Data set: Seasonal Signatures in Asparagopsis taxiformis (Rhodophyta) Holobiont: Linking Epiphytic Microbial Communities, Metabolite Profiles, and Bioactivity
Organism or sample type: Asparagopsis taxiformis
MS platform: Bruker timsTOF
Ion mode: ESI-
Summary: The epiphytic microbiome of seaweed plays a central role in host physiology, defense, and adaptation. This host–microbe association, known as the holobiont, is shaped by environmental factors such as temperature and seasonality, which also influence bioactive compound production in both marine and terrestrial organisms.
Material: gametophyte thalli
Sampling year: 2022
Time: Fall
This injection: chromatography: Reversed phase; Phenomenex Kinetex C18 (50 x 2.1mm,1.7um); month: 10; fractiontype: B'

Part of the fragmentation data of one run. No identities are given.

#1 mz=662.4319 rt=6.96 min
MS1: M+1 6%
126.905:89
236.757:100
238.753:49
240.750:27

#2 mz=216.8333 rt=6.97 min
172.844:100

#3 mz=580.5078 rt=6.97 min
126.903:100

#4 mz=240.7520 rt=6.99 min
240.752:100

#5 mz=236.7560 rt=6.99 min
236.758:100

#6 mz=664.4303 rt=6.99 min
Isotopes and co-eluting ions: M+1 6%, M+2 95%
126.905:100
160.923:88

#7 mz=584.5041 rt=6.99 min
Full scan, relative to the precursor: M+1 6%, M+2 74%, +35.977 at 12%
126.906:100
180.825:51

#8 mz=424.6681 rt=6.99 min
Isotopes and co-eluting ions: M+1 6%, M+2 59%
126.906:100
288.789:54

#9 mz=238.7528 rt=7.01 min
221.069:32
238.753:100

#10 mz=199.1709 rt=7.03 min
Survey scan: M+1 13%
199.171:100

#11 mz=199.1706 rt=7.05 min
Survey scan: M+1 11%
199.171:100

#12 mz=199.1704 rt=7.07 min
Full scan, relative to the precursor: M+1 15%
199.170:100

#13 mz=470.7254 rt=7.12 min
126.906:100
325.179:30
470.723:78

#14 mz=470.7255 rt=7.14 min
126.906:100
421.265:23
470.724:47

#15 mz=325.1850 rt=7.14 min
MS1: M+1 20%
325.187:100

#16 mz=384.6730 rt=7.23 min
365.164:100

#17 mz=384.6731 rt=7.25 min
172.843:100

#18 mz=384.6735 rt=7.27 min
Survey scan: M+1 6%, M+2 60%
174.845:100

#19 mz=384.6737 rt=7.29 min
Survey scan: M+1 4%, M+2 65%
365.160:100

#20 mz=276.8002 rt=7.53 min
126.907:100

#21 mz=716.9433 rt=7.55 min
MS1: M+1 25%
126.905:100

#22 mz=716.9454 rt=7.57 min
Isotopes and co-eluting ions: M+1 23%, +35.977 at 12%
126.905:100

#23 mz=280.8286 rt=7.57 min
174.032:100

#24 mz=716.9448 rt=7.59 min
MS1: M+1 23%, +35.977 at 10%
126.905:100

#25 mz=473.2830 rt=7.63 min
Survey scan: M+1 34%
126.905:30
473.282:100

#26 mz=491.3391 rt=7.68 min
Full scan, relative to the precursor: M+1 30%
126.903:11
347.294:16
361.311:100
362.314:15
363.317:12
384.337:10
399.327:25
400.333:10
417.341:30

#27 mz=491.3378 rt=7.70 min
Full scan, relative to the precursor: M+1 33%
126.907:12
361.312:100
362.310:27
383.333:35
384.861:14
399.330:42
400.336:14
401.344:17
417.337:44
418.344:15

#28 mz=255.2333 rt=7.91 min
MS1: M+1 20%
237.223:25
255.232:100

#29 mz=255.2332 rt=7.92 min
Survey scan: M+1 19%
255.234:100

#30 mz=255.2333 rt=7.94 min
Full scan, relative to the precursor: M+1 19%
255.232:100
